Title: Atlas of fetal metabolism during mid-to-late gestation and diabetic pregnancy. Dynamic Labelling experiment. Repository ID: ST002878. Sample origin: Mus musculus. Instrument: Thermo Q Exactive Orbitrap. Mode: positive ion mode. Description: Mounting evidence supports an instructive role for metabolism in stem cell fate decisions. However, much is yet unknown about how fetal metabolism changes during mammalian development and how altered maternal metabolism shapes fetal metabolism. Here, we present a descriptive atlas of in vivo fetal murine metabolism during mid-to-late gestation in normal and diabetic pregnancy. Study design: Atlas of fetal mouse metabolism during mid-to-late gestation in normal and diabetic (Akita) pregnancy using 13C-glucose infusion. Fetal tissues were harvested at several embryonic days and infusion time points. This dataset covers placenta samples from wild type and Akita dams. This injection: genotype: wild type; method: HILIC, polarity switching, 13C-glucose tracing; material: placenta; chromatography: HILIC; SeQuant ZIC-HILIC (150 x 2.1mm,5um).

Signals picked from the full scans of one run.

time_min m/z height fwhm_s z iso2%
10.11 124.9375 1.2e4 96 - -
10.11 732.9402 1.2e4 17 - -
10.11 186.9118 1.1e4 38 - -
10.11 291.1546 5.0e3 21 - -
10.11 81.0452 4.4e3 17 - -
10.17 116.0344 5.1e4 14 - -
10.17 290.0975 1.3e4 14 - -
10.17 733.3689 9.7e3 14 - -
10.17 180.9038 8.2e3 38 - -
10.17 316.1875 5.7e3 21 - -
10.17 304.8989 5.4e3 35 - -
10.17 233.9670 4.8e3 21 - -
10.22 134.0447 3.2e4 17 - -
10.22 164.1280 9.9e3 17 - -
10.22 593.1833 6.5e3 14 - -
10.22 141.0657 5.6e3 38 - -
10.22 244.9324 5.6e3 17 - -
10.22 391.9597 5.4e3 28 - -
10.28 621.3172 1.1e5 21 - -
10.28 828.0876 1.1e5 21 - -
10.28 710.3624 1.0e5 24 - -
10.28 621.4426 9.8e4 21 - -
10.28 827.9207 8.7e4 21 3 -
10.28 828.4216 8.0e4 21 - -
10.28 621.1918 7.5e4 24 2 -
10.28 621.5681 7.4e4 21 - -
10.28 710.5058 6.7e4 21 - -
10.28 709.6466 6.3e4 28 1 -
10.28 993.7055 3.9e4 21 - -
10.28 993.5047 3.7e4 21 - -
10.28 827.7533 3.5e4 17 1 -
10.28 193.0944 3.4e4 38 - -
10.28 993.3046 3.2e4 17 - -
10.28 621.0667 3.1e4 17 - -
10.28 220.9248 3.0e4 48 - -
10.28 993.9057 2.7e4 21 - -
10.28 621.8178 2.6e4 21 - -
10.28 235.1644 2.4e4 21 - -
10.28 994.1061 2.0e4 17 - -
10.28 993.1046 1.4e4 14 - -
10.28 209.0684 8.0e3 28 - -
10.28 161.1284 6.9e3 14 - -
10.28 166.9747 6.6e3 31 - -
10.28 354.2094 6.5e3 41 - -
10.28 115.0755 6.1e3 57 - -
10.28 121.1012 6.0e3 17 - -
10.28 406.2018 5.9e3 25 - -
10.34 238.0375 3.8e4 14 - -
10.34 667.0814 3.2e4 14 - -
10.34 621.9439 1.3e4 24 - -
10.34 633.2704 1.1e4 17 - -
10.34 246.9212 8.0e3 38 - -
10.34 396.9153 7.2e3 28 - -
10.40 590.0888 3.3e4 14 - -
10.40 377.0001 2.6e4 14 - -
10.40 184.0899 1.4e4 20 - -
10.40 99.0920 1.1e4 20 - -
10.45 188.1154 9.9e4 14 - -
10.45 142.9384 7.2e4 14 - -
10.45 355.0183 6.7e4 14 - -
10.45 164.9203 5.5e4 20 - -
10.45 375.2229 4.9e4 14 - -
10.45 333.0855 1.5e4 20 - -
10.45 166.0861 8.8e3 163 - -
10.45 131.0814 5.9e3 62 - -
10.45 224.1274 5.1e3 63 - -
10.51 239.1384 1.2e5 434 1 -
10.51 537.0978 9.8e4 14 - -
10.51 383.2165 8.1e4 286 1 -
10.51 277.1024 6.9e4 14 - -
10.51 293.0972 6.2e4 17 - -
10.51 755.0887 5.9e4 14 - -
10.51 259.0920 5.0e4 14 - -
10.51 734.1092 3.8e4 10 - -
10.51 313.1749 3.7e4 434 1 -
10.51 423.1816 2.7e4 24 - -
10.51 369.0225 2.0e4 71 - -
10.51 228.1229 2.0e4 17 - -
10.51 280.0960 1.4e4 324 - -
10.51 790.5706 1.1e4 41 - -
10.51 401.2466 1.1e4 44 - -
10.51 339.3442 9.0e3 100 - -
10.51 103.9558 9.0e3 70 - -
10.51 187.1074 8.6e3 318 - -
10.51 262.1433 8.0e3 47 - -
10.51 140.1068 7.2e3 107 - -
10.51 225.1229 7.2e3 77 - -
10.51 169.1335 6.3e3 58 - -
10.51 227.1022 6.3e3 45 - -
10.51 420.3177 6.1e3 444 - -
10.51 120.0809 6.1e3 114 - -
10.57 298.1867 1.3e5 17 1 -
10.57 484.9749 1.3e5 17 - -
10.57 484.1158 1.1e5 17 - -
10.57 263.0870 8.6e4 17 - -
10.57 651.1140 7.8e4 13 - -
10.57 824.2448 6.3e4 13 1 -
10.57 177.1020 6.0e4 27 - -
10.57 669.0769 5.1e4 13 1 -
10.57 218.1495 4.9e4 13 - -
